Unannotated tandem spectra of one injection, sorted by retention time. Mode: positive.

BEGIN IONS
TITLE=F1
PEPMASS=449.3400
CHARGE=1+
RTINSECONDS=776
142.071 29
290.244 22
291.160 23
309.233 11
363.935 9
367.075 19
389.048 15
405.161 8
413.477 11
431.382 100
END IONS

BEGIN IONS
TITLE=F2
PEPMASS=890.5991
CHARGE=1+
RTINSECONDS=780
746.557 26
748.341 24
805.217 100
808.284 37
809.393 27
831.277 86
832.229 50
833.173 67
860.662 26
871.632 24
END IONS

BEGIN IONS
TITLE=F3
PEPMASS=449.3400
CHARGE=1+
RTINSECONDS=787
141.153 18
288.914 17
290.153 50
291.174 30
364.372 21
389.117 14
391.100 19
413.414 17
431.509 100
432.835 33
END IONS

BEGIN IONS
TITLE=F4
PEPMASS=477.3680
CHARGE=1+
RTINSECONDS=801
128.975 25
301.311 23
417.193 30
418.109 16
419.116 55
441.424 17
442.324 23
458.658 21
459.416 56
460.297 100
END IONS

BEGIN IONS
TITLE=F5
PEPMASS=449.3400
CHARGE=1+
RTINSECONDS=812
141.141 48
291.130 37
309.336 29
364.167 19
381.017 18
389.363 16
390.477 35
391.350 25
413.220 24
431.386 100
END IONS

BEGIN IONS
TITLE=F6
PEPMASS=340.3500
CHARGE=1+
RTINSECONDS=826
213.247 3
242.276 3
269.274 4
283.319 3
303.336 4
304.326 41
305.308 48
321.357 4
322.326 71
323.343 100
END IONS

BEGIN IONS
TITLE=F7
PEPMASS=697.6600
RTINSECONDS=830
146.981 12
184.073 5
512.443 11
513.447 27
514.450 87
515.404 5
616.271 5
637.441 12
638.442 100
639.383 6
END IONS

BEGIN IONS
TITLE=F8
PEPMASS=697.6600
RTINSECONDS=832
264.323 5
515.554 5
518.593 57
520.608 9
536.570 26
616.315 8
637.453 18
638.479 100
639.430 45
680.414 11
END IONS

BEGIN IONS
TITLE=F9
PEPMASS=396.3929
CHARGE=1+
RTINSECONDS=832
128.953 84
157.990 23
160.007 58
172.007 92
174.023 33
186.022 100
200.037 81
211.075 22
214.053 26
256.099 38
END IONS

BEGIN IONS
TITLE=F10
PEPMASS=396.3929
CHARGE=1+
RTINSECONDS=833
185.971 24
256.117 26
298.138 64
312.119 46
337.085 30
338.298 31
354.353 33
378.360 100
379.312 71
396.387 45
END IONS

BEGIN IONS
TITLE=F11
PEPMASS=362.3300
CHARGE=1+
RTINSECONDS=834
103.036 20
121.055 19
195.244 19
281.166 27
302.289 46
304.927 61
320.938 29
344.364 32
345.270 100
346.135 31
END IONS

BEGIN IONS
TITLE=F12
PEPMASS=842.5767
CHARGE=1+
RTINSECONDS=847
697.658 64
698.872 34
709.558 28
757.561 100
760.841 32
774.301 30
782.534 47
783.542 73
801.230 39
824.631 30
END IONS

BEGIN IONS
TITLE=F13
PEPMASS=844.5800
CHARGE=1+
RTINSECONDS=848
184.088 24
264.297 80
502.454 53
520.607 38
644.345 42
759.319 100
762.301 28
763.213 27
785.597 63
786.741 48
END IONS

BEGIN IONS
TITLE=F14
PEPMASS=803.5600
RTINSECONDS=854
184.073 51
185.077 8
219.174 100
220.178 76
221.181 13
267.968 5
270.331 4
304.831 4
357.147 8
673.250 4
END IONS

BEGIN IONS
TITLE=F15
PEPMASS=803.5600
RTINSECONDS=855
203.225 7
204.174 5
219.145 100
220.151 78
221.167 19
721.333 3
729.553 4
730.473 8
785.749 13
786.510 28
END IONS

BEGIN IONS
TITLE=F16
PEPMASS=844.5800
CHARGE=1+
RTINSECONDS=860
724.484 44
759.564 100
762.434 29
763.284 28
784.329 28
785.793 30
786.630 23
800.332 28
803.199 23
826.107 37
END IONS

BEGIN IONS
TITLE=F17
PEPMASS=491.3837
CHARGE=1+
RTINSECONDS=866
341.228 6
407.115 4
409.214 5
423.156 4
431.210 12
433.175 25
434.128 4
462.941 4
473.469 17
483.052 100
END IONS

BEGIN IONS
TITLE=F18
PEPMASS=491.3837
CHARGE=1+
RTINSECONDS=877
132.953 5
239.198 5
343.181 5
409.107 6
431.132 6
432.966 14
447.347 4
473.467 13
474.353 11
483.001 100
END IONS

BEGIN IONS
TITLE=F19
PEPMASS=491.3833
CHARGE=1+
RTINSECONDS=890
319.286 4
406.149 4
410.166 6
432.411 4
433.256 10
473.365 25
474.303 4
476.545 9
482.834 100
483.449 51
END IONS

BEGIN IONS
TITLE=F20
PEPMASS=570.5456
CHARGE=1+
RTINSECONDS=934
135.032 10
149.081 6
225.139 47
254.264 20
271.309 7
272.240 100
328.290 13
496.471 13
514.256 14
570.548 88
END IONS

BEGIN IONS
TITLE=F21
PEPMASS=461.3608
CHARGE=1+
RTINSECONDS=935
99.085 58
141.099 100
149.079 17
155.076 50
167.110 13
289.192 64
303.267 44
307.158 91
321.162 82
452.857 14
END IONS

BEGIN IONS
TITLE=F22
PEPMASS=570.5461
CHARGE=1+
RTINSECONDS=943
121.072 5
123.069 5
135.089 12
149.042 7
225.157 43
254.271 21
271.272 9
272.277 100
328.310 14
496.522 15
END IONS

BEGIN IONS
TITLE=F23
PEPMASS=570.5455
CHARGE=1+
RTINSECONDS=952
135.048 10
137.060 5
149.151 5
225.138 48
254.238 24
271.276 9
272.234 100
328.293 16
496.467 13
570.538 89
END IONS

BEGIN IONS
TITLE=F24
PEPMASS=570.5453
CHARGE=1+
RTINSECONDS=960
121.029 4
123.067 6
135.081 9
149.083 6
225.130 45
254.219 21
271.302 8
272.252 100
328.307 11
496.494 13
END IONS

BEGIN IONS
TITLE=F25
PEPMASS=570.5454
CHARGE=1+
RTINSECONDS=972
135.099 10
149.192 7
225.125 44
254.249 15
271.287 6
272.224 100
328.289 13
496.462 13
553.411 6
570.549 90
END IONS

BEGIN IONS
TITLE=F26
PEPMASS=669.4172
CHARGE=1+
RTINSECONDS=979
411.447 8
503.851 6
544.519 11
545.532 15
609.513 6
611.459 100
615.430 10
634.307 7
651.765 8
652.707 9
END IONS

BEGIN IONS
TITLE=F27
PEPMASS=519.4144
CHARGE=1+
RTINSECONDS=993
264.328 8
265.303 13
370.719 7
437.351 13
460.563 11
477.263 8
500.733 24
501.676 100
502.658 8
510.345 9
END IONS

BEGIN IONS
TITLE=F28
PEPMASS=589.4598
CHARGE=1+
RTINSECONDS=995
301.376 6
391.372 7
469.547 13
501.363 18
502.252 7
526.052 7
529.320 21
531.483 100
563.414 8
571.562 25
END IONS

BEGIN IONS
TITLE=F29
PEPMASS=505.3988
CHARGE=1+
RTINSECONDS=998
252.066 3
329.331 4
370.937 3
393.319 3
445.338 4
447.383 4
487.511 13
496.059 4
496.898 100
497.534 41
END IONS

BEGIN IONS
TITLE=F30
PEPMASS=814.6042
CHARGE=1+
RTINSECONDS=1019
146.982 46
184.073 34
513.237 4
608.940 2
609.487 21
631.469 100
696.060 2
755.462 8
814.595 4
END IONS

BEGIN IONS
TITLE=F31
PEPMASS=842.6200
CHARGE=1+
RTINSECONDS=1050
502.323 4
518.400 5
600.349 4
603.478 5
771.461 4
782.546 6
783.503 7
784.529 16
804.547 100
805.646 33
END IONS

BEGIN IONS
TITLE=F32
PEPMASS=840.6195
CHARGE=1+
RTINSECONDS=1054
502.442 10
599.570 6
654.440 10
655.666 34
657.619 13
758.582 10
781.412 69
782.620 100
804.690 16
805.641 16
END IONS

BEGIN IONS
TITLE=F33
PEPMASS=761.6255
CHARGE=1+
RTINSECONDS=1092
184.051 100
523.401 25
526.294 28
634.122 74
702.612 74
703.682 33
732.524 46
733.237 27
743.693 59
744.624 21
END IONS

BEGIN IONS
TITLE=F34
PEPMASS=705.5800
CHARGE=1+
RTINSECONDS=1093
125.000 3
184.073 100
185.077 26
186.078 11
END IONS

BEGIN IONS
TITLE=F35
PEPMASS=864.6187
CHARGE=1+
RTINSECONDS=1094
520.684 5
521.660 6
522.565 11
540.618 2
679.586 3
733.665 10
804.635 2
805.540 3
806.673 100
846.627 31
END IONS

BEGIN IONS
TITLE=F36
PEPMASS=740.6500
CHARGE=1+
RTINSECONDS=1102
184.033 100
185.043 24
186.033 7
710.807 9
721.720 3
722.718 12
END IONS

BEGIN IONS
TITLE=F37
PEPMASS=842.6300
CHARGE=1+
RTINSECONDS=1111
146.982 22
184.073 100
478.330 15
526.329 21
599.498 10
621.483 39
624.297 14
745.492 9
761.450 9
820.510 17
END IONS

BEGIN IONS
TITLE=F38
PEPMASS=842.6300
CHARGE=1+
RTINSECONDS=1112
184.074 4
605.591 2
745.469 2
783.581 20
784.599 100
785.351 2
804.583 100
805.706 20
825.491 2
END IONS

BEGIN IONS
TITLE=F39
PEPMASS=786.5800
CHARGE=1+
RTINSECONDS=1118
184.002 100
185.013 39
186.033 31
187.004 5
645.484 6
743.442 7
END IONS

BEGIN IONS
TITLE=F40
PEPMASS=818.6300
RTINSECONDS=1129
184.013 100
532.418 5
656.616 2
677.573 10
759.610 17
760.590 76
780.576 46
781.653 19
801.507 4
END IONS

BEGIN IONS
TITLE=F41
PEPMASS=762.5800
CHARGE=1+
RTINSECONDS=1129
125.000 3
184.073 100
185.077 44
186.078 44
187.081 9
END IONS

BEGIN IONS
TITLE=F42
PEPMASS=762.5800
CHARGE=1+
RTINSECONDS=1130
184.029 100
185.021 44
186.026 42
187.027 9
END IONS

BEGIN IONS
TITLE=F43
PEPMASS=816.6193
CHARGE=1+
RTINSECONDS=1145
183.992 100
504.335 18
550.354 11
631.585 15
675.300 79
676.015 12
757.526 18
758.613 37
773.599 10
799.581 34
END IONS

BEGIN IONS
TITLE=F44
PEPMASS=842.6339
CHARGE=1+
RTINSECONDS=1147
146.982 33
184.073 64
317.217 3
358.859 4
479.660 3
509.499 4
527.649 4
637.522 16
659.501 100
783.496 14
END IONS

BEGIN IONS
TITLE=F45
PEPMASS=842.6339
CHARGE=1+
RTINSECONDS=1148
184.212 3
657.614 2
659.531 16
783.489 100
784.645 53
END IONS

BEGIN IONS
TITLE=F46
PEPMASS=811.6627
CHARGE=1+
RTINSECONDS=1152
184.026 100
184.991 23
186.002 8
753.581 41
END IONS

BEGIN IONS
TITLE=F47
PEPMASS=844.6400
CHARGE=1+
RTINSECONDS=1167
184.008 22
602.399 3
661.666 10
784.607 15
785.566 56
786.627 51
806.628 100
807.637 28
808.545 5
822.769 4
END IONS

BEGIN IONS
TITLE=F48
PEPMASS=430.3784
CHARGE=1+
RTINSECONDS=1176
164.083 26
165.091 42
205.122 9
387.326 1
430.380 100
END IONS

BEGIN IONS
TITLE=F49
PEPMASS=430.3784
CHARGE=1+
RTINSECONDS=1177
136.036 3
163.120 2
164.068 24
165.082 34
166.059 3
205.096 27
387.333 9
401.346 2
411.357 2
430.373 100
END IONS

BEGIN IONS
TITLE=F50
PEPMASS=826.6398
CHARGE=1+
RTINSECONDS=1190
184.200 23
462.397 18
464.396 12
627.614 15
641.684 18
764.609 16
766.713 22
767.637 100
768.728 79
781.635 12
END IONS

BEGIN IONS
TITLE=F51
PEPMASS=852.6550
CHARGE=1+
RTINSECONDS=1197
464.350 13
669.636 12
735.671 19
774.658 13
792.470 19
793.506 98
794.542 100
832.543 10
833.731 19
834.652 21
END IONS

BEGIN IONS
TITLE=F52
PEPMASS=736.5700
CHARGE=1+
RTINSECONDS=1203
125.000 3
184.073 100
185.077 25
186.078 10
END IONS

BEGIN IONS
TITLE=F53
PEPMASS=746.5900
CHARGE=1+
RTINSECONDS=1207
184.081 100
185.051 23
186.046 6
386.248 6
481.348 3
605.554 11
623.554 5
703.530 73
END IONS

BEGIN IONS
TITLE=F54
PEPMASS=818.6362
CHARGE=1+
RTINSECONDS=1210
184.032 25
676.935 2
690.380 2
758.554 4
759.580 41
760.643 100
801.731 2
END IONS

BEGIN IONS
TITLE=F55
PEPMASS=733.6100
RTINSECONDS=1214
184.081 100
185.051 28
186.047 13
715.613 15
END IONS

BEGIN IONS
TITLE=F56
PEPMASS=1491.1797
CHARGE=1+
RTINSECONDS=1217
713.599 2
731.606 54
745.637 3
760.618 83
774.644 9
943.657 100
END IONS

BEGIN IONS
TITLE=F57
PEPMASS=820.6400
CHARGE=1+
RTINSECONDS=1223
184.063 74
637.562 19
761.568 100
762.736 9
782.634 30
783.682 6
820.647 2
END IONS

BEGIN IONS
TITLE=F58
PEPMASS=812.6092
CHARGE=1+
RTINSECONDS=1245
184.052 100
185.052 10
626.578 2
627.598 4
628.554 9
751.558 13
752.565 58
753.668 5
END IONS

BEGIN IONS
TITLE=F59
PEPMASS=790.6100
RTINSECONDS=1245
184.073 100
185.077 39
186.078 36
187.081 7
790.613 4
END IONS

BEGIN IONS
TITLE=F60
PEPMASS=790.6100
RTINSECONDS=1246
184.009 100
185.007 41
186.001 33
187.000 5
END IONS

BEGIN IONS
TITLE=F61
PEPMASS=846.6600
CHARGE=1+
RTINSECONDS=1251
184.066 30
663.645 7
786.946 3
787.615 41
788.771 44
808.641 100
809.650 29
END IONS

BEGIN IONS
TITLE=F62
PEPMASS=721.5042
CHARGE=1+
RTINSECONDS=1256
135.917 7
184.073 100
185.077 18
189.016 7
214.919 7
280.300 15
281.306 7
288.873 7
543.328 8
561.138 7
END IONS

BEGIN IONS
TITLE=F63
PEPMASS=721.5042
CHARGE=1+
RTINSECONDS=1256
184.157 100
185.030 9
186.046 18
280.350 25
281.340 9
580.841 13
591.369 6
596.806 9
597.597 27
663.607 9
END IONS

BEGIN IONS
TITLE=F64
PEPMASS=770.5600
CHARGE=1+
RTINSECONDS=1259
146.982 41
184.073 100
185.077 3
341.305 5
342.309 5
343.312 3
565.519 20
587.501 19
629.540 9
711.492 5
END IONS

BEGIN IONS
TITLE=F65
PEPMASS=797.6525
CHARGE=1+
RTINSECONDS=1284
183.993 100
184.954 6
185.976 3
737.468 11
738.499 7
755.485 5
779.635 14
END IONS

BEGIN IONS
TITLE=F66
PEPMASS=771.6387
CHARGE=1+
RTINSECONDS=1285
184.071 100
185.044 3
630.593 2
710.592 3
711.580 22
712.574 6
753.690 12
END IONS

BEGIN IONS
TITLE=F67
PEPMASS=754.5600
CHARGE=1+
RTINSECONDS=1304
295.365 2
361.284 16
362.282 29
363.286 17
392.323 68
393.296 100
394.296 56
735.620 14
736.614 40
END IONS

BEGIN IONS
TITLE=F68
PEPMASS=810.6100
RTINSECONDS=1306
146.982 38
184.073 100
605.550 19
627.531 43
751.523 28
810.600 18
END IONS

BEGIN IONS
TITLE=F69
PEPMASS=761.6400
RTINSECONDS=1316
184.049 100
185.068 23
186.058 5
742.706 9
743.768 11
END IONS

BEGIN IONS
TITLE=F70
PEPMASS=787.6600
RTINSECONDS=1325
184.100 100
185.057 27
186.076 8
768.749 6
769.801 16
END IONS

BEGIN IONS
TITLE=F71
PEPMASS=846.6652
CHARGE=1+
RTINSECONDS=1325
104.107 8
134.148 7
146.982 23
184.073 100
620.572 6
624.560 6
641.582 15
663.571 16
750.358 6
787.559 35
END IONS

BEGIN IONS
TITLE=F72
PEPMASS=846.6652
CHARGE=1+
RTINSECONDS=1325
184.144 5
268.229 4
663.698 4
762.502 7
787.610 100
788.689 72
807.824 5
808.809 3
816.429 15
846.675 9
END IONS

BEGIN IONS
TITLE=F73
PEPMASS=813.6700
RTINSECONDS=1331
184.016 100
185.019 20
185.992 5
753.573 5
794.664 13
795.665 13
END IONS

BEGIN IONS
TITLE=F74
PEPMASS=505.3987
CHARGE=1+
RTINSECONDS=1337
384.377 4
447.310 4
487.494 11
488.434 3
496.853 100
497.531 28
END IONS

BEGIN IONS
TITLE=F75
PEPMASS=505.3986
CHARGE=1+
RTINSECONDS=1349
355.775 2
370.855 4
392.692 2
447.256 5
476.452 2
487.525 12
488.493 5
496.822 100
497.438 39
END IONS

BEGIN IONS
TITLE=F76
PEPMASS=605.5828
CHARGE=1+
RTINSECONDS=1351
299.207 82
300.206 3
345.339 4
346.303 73
569.760 8
570.523 93
586.958 2
588.511 100
END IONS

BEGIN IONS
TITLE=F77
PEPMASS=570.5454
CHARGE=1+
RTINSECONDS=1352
121.050 6
123.118 6
135.068 10
149.096 7
225.178 50
254.293 24
271.320 12
272.298 100
299.296 39
328.337 15
END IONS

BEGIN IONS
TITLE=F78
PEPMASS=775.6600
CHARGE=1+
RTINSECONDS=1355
184.086 100
185.045 20
186.021 4
756.732 14
757.740 7
END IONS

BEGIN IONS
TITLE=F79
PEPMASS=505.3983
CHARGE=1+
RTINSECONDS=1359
445.458 2
447.312 2
487.391 15
488.390 5
497.003 100
END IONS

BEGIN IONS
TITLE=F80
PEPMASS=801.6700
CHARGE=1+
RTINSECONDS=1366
184.102 100
185.027 18
186.012 3
782.708 15
783.736 7
END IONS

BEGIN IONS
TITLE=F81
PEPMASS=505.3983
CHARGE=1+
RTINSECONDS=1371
377.838 2
392.790 2
419.429 3
447.283 4
487.365 10
488.369 2
496.832 100
497.453 33
END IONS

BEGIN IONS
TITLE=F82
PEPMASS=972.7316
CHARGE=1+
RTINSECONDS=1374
612.730 4
630.668 83
648.626 9
792.821 4
810.768 6
822.586 5
887.735 5
912.753 4
913.736 4
954.792 100
END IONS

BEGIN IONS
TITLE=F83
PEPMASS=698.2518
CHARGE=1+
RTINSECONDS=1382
147.066 14
149.045 51
207.032 22
221.084 100
225.043 65
239.095 30
281.051 41
295.103 28
299.061 29
369.122 11
END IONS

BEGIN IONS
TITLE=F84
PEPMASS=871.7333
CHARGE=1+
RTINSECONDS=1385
268.221 14
587.552 16
633.544 9
687.732 12
688.686 100
689.678 15
811.648 11
812.643 63
813.773 39
853.913 10
END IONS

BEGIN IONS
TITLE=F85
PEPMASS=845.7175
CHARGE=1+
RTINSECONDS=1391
184.063 69
607.380 62
630.677 27
662.623 48
683.856 23
785.955 23
816.086 97
827.708 100
836.312 38
845.714 48
END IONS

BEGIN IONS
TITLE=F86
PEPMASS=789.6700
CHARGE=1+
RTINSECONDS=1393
184.064 100
185.079 18
186.099 3
770.729 14
771.721 8
END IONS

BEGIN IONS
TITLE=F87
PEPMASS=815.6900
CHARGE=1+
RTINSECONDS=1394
184.005 100
185.018 26
186.016 8
796.792 5
797.699 19
END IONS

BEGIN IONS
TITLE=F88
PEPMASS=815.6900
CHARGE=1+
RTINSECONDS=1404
184.052 100
185.040 15
186.036 5
797.731 16
END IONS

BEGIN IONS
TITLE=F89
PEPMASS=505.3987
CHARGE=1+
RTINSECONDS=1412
423.425 2
445.969 2
447.188 6
487.493 12
488.338 4
493.784 2
496.829 100
497.449 52
END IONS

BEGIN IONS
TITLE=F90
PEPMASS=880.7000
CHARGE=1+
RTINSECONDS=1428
184.045 100
185.031 23
186.074 7
593.532 5
696.696 3
697.798 4
820.714 8
821.776 9
END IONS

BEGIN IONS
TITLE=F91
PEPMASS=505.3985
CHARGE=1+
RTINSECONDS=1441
370.813 3
447.078 9
469.351 3
487.539 12
488.549 8
497.066 100
END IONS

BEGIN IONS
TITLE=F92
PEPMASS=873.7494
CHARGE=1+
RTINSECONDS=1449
599.550 17
635.376 100
690.570 61
814.772 41
815.747 50
838.003 28
838.905 39
854.373 25
855.531 33
856.489 38
END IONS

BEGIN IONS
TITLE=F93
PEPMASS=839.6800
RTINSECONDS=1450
146.982 8
654.616 9
655.618 41
656.622 72
778.605 3
779.611 43
780.614 100
839.688 25
END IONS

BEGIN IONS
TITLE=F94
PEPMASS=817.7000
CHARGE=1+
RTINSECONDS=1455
184.011 100
185.011 25
186.027 10
798.902 2
799.744 23
END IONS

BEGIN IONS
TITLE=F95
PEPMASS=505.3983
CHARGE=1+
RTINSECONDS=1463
329.308 2
393.176 3
445.346 3
447.182 6
459.354 3
461.385 2
487.403 11
488.408 10
496.799 100
497.460 34
END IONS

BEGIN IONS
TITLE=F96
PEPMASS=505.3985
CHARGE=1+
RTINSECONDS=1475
329.210 4
375.245 2
446.535 3
447.225 7
463.353 4
486.716 3
487.510 12
488.346 3
496.809 100
497.413 33
END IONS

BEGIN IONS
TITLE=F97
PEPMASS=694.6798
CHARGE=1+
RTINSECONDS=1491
436.466 6
469.417 7
610.194 6
618.715 24
626.369 6
636.593 40
658.583 11
659.633 8
676.577 100
677.598 20
END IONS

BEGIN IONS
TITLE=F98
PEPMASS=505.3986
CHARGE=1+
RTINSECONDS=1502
445.218 3
447.204 7
487.311 9
488.354 9
496.946 100
END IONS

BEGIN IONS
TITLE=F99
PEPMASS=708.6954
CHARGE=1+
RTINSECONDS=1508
411.371 3
581.518 5
582.593 2
632.655 100
650.592 88
651.475 3
690.775 5
691.598 4
END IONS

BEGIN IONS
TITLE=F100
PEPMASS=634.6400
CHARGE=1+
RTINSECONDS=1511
252.269 10
253.272 12
264.269 77
265.272 100
266.275 28
282.279 20
283.283 24
368.389 6
616.636 12
634.644 8
END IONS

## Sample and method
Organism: Homo sapiens
Mass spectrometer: LTQ Velos ETD
Material: blood plasma
Clinical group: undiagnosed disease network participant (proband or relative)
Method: LC-MS/MS lipidomics, positive mode
Study: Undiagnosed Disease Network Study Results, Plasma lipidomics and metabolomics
